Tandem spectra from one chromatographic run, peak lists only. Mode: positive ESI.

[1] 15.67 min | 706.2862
661.4052|100 / 291.1843|20 / 335.2091|12 / 662.5093|12 / 618.4836|10 / 617.5171|9 / 292.2513|9 / 309.1967|8 / 580.3723|7 / 336.2248|7 / 353.2540|6 / 176.9895|6 / 265.1893|5 / 235.1057|5 / 175.0463|5 / 579.4314|5 / 317.2685|4 / 397.2944|4

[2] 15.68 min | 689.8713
681.2288|100 / 672.7274|52 / 673.4779|13 / 682.1015|9 / 644.9412|3 / 645.9406|3

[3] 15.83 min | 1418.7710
1401.7174|100 / 1329.6455|24 / 1201.6187|16 / 801.4847|14 / 1001.6343|14 / 601.3393|9 / 929.5449|9 / 729.4518|8 / 1129.5917|7 / 401.2249|6 / 1383.7948|6 / 1311.7175|5 / 529.2825|5 / 783.5382|4 / 583.3472|3 / 983.5652|3 / 1183.7384|3 / 1111.6461|2

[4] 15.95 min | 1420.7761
1402.8896|100 / 1403.8446|97 / 1331.7635|21 / 1330.7836|19 / 802.5332|12 / 1202.7770|12 / 1002.7029|12 / 1402.2091|11 / 1203.8015|11 / 801.5178|8 / 601.3896|7 / 602.4026|7 / 401.2358|7 / 930.6317|6 / 803.5474|6 / 1130.7350|6 / 1385.8607|5 / 730.5344|5

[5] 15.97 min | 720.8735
712.2414|100 / 713.0079|22 / 676.2457|16 / 703.6227|10 / 423.3074|9 / 676.9564|8 / 612.4315|8 / 512.2039|5 / 511.2372|3 / 675.3490|3 / 401.3441|3 / 667.2742|3 / 613.1441|2

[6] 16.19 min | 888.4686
493.2963|100 / 777.5171|58 / 703.4227|32 / 737.3266|26 / 871.5193|13 / 870.7845|8 / 419.3640|8 / 569.4021|8 / 801.7220|6 / 547.3080|3 / 689.7199|3 / 683.4681|2 / 527.2784|2

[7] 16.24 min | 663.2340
577.2028|100 / 617.4716|38 / 607.4067|28 / 576.1996|22 / 618.4680|22 / 192.9628|10 / 428.1850|8 / 429.2135|8 / 342.1179|8 / 235.0179|7 / 193.9818|6 / 575.2632|6 / 341.0570|6 / 551.4737|6 / 645.5375|5 / 491.2253|5 / 236.0928|4 / 148.9134|4

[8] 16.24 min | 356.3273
320.2561|100 / 227.1279|43 / 165.0911|40 / 286.0107|34 / 121.0648|30 / 287.0064|18 / 267.9995|14 / 285.0099|13 / 133.0854|10 / 266.9993|9 / 268.9951|7 / 209.1151|4 / 147.0808|4 / 95.0183|3 / 317.1337|3 / 242.2905|2 / 151.0011|2 / 109.8769|2

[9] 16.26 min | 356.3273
227.0502|100 / 320.2526|91 / 339.2623|77 / 338.4145|16 / 267.9891|8 / 269.0330|4 / 321.3695|4 / 267.0976|3 / 283.2697|2 / 287.0612|2 / 197.2039|2

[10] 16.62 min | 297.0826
281.0096|100 / 279.1977|56 / 280.2946|22 / 219.1547|12 / 262.2547|9 / 210.1471|7 / 261.3003|7 / 269.1020|6 / 251.2235|5 / 169.0871|3 / 225.1414|3 / 282.0086|2 / 237.2327|2 / 151.1514|2

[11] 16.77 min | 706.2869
632.4951|100 / 620.2753|72 / 661.4297|60 / 671.2873|29 / 573.5506|29 / 689.6397|25 / 385.1815|19 / 688.5621|18 / 618.7599|17 / 184.0661|15 / 619.4385|13 / 193.0517|13 / 478.4031|11 / 477.5284|11 / 648.9442|10 / 697.2463|9 / 621.3235|9 / 646.5797|7

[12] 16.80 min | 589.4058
571.5068|100 / 545.9395|84 / 572.5378|59 / 531.2554|45 / 570.5945|45 / 580.7109|32 / 365.4367|31 / 553.5682|29 / 544.7095|25 / 393.4630|19 / 503.4440|19 / 554.3772|19 / 509.9171|17 / 313.2966|17 / 566.2689|16 / 514.3264|15 / 508.8691|15 / 529.4750|14

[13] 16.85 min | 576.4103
513.3445|100 / 313.2014|33 / 531.2791|31 / 273.1218|29 / 401.2334|6 / 201.0307|2

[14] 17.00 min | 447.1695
391.1439|100 / 335.1571|84 / 430.9977|23 / 271.2871|18 / 279.2361|16 / 223.0449|16 / 258.9943|15 / 141.1607|13 / 215.0861|10 / 429.4621|8 / 289.1597|8 / 241.0767|6 / 392.1718|6 / 307.2595|4 / 159.0470|3 / 177.0647|3 / 243.1749|3

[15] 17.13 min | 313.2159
253.1834|100 / 281.1259|27 / 183.0579|11 / 128.9737|6 / 201.0901|5

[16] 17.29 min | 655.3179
599.3358|100 / 637.6995|82 / 546.9155|69 / 546.2497|67 / 537.9373|30 / 537.1949|21 / 523.4892|17 / 255.2377|14 / 496.4670|13 / 619.1921|12 / 611.1451|12 / 616.8433|12 / 610.3796|11 / 620.0144|9 / 543.2526|9 / 455.3095|7 / 516.4144|7 / 201.1029|7

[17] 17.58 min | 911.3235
894.0325|100 / 893.0387|61 / 845.6078|59 / 858.1355|55 / 823.7947|39 / 894.7254|36 / 824.5614|33 / 626.1293|28 / 809.6678|25 / 414.7598|25 / 355.8393|23 / 875.8575|23 / 711.7678|23 / 867.3926|23 / 856.1028|22 / 889.0656|21 / 380.2659|20 / 644.6611|18

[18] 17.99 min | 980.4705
493.3212|100 / 795.4907|62 / 777.5318|56 / 511.3658|34 / 963.4630|17 / 227.0942|14 / 948.6413|10 / 962.1143|5 / 748.9174|4 / 848.8629|4 / 737.0601|4 / 945.7178|4 / 641.5569|3 / 355.1986|3 / 209.0947|3 / 697.6204|2 / 843.6996|2 / 529.5320|2

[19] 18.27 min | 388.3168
370.2385|100 / 371.2712|80 / 343.1466|43 / 188.1558|29 / 343.9825|27 / 242.2239|21 / 288.0653|16 / 187.1090|11 / 264.3105|10 / 189.1222|9 / 177.1777|9 / 257.1844|9 / 325.3017|8 / 311.1116|8 / 335.2712|8 / 153.8051|8 / 313.1795|8 / 345.2542|7

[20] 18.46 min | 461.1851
433.1915|100 / 405.1728|21 / 377.1225|14 / 335.1752|14 / 271.2097|4 / 279.0742|2 / 241.2023|2

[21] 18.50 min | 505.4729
419.2530|100 / 278.2136|72 / 235.1265|31 / 488.3539|24 / 420.2408|24 / 487.4712|17 / 243.2643|13 / 261.2119|11 / 364.4113|11 / 447.2206|9 / 148.8912|8 / 445.4587|7 / 253.2408|5 / 271.1565|5 / 444.4189|4 / 339.3104|4 / 303.3419|4 / 228.1993|3

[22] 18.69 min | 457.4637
229.1731|100 / 230.1655|51 / 228.1718|50 / 439.4205|2

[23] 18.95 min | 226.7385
209.1395|100 / 191.1134|47 / 210.1085|20 / 192.1122|6 / 208.0815|6 / 165.0564|6 / 169.1714|4 / 142.1144|3 / 135.1444|3 / 167.1451|3 / 95.0579|3 / 114.0754|3 / 81.1133|3 / 109.1468|3 / 170.0663|2 / 151.1228|2 / 153.1148|2 / 137.0668|2

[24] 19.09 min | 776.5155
713.4315|100 / 513.3293|54 / 313.1903|47 / 473.2776|37 / 273.0879|22 / 401.1826|19 / 601.3036|12 / 201.0022|7 / 255.1434|7 / 731.4701|5 / 455.2488|4 / 641.4213|3 / 183.0705|3 / 746.1850|2

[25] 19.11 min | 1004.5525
777.4244|100 / 819.4352|77 / 493.2792|58 / 987.5530|41 / 535.3469|40 / 986.7976|10 / 704.5067|6 / 985.7043|5 / 959.6253|5 / 992.8107|5 / 917.5255|4 / 327.0939|4 / 779.3851|3 / 915.5370|3 / 741.1625|3 / 920.1452|3 / 996.4135|3 / 753.4169|2

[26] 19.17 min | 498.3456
480.4288|100 / 442.2973|14 / 184.0405|13 / 185.0099|7 / 478.4675|5 / 186.0307|5 / 481.4301|3 / 104.0015|3

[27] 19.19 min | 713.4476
313.1964|100 / 513.3581|65 / 601.3691|27 / 455.2745|27 / 401.2562|22 / 255.1073|21 / 201.0101|13 / 183.0321|7 / 641.4064|6 / 529.3233|5

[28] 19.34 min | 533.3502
399.1644|100 / 488.3014|93 / 515.6122|76 / 516.5467|54 / 524.9693|26 / 475.3919|24 / 380.9859|24 / 522.8533|23 / 432.3767|22 / 473.3399|19 / 471.4191|19 / 459.3903|17 / 524.2026|16 / 341.2313|15 / 497.5416|14 / 525.5945|14 / 474.4088|13 / 477.2061|13

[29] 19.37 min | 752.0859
740.6111|100 / 679.6545|61 / 703.7068|42 / 673.9181|33 / 716.4410|23 / 734.7731|23 / 418.2780|21 / 722.3640|19 / 697.8408|15 / 612.9064|14 / 741.3309|11 / 401.2288|11 / 691.9957|11 / 667.9512|8 / 710.4131|8 / 734.0337|7 / 607.0975|7 / 625.3469|6

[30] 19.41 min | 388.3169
371.2586|100 / 370.3211|35 / 172.1371|23 / 353.1592|21 / 328.2783|15 / 343.2213|13 / 352.4015|10 / 300.3724|10 / 324.9730|7 / 303.0400|7 / 329.3169|7 / 354.1395|7 / 273.1482|7 / 330.2180|7 / 241.2347|7 / 337.3677|5 / 240.1913|5 / 229.1443|4

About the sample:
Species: Homo sapiens
Mass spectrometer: LTQ Orbitrap Velos
Sample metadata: time: 12 hours; treatment: icMERS-CoV infection; material: Calu-3 2B4 cells; method: lipidomics, positive mode
Study: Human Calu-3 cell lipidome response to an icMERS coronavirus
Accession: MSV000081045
